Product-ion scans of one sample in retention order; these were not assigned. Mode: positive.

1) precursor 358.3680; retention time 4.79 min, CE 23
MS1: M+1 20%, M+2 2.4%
Low abundance (<10%): [256.1083]
Abundant (>30%): [358.3681]

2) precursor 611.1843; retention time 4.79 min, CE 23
Low abundance (<10%): [490.0558 299.0622 416.0384 149.0448 578.1279 342.7306 442.8741 165.1057 553.2694]
Less abundant (10-30%): [184.0730 611.1847 239.0941]
Abundant (>30%): [356.0704 355.0699]

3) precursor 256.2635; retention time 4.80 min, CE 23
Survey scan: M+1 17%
Abundant (>30%): [256.2633]

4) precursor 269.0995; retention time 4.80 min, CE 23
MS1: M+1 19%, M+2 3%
Low abundance (<10%): [269.2474 269.1903 269.2263]
Abundant (>30%): [269.0993]

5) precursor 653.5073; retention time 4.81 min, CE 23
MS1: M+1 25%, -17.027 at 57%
Less abundant (10-30%): [608.2253 369.6520 356.1439 355.6883 383.0776 278.7258 274.3315 335.0539]
Abundant (>30%): [184.0732]

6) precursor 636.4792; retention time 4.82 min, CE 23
Abundant (>30%): [184.0733]

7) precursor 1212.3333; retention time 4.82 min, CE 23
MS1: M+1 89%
Low abundance (<10%): [1196.3160 577.1328 619.1797 385.0923 149.0234 427.1388 164.0450 189.8618 406.9206 551.0492 357.7664 999.1951]
Less abundant (10-30%): [193.0498]
Abundant (>30%): [1195.3068]

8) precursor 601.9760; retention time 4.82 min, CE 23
Less abundant (10-30%): [470.0252 295.1345 575.0687 509.3366]
Abundant (>30%): [184.0736 335.7149 244.9480]

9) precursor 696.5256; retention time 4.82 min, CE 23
Less abundant (10-30%): [229.0426]
Abundant (>30%): [184.0735 662.4395 205.0922 193.0615 149.1889 351.7182 385.1949]

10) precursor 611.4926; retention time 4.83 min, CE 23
Low abundance (<10%): [221.0842 184.0732 355.0449 73.0649 300.0630 417.0347 490.0606 272.9347]
Less abundant (10-30%): [416.0370 239.0953 299.0619]
Abundant (>30%): [356.0707 355.0702 357.0669]

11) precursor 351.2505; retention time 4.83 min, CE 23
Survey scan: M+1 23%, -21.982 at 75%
Low abundance (<10%): [239.9541 232.1132]
Abundant (>30%): [351.2508]

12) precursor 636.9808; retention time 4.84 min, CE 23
Low abundance (<10%): [185.0770]
Abundant (>30%): [184.0733]

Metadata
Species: Homo sapiens
MS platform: Thermo Orbitrap Exploris 240
Sample: material: cultured fibroblast cells; strain: HFF-hTERT fibroblasts; treatment: HCMV infection (TB40/E-GFP); time: 48 hours post infection; chromatography: Reversed phase; Phenomenex Kinetex C18 (100 x 2.1mm,2.6um)
Dataset: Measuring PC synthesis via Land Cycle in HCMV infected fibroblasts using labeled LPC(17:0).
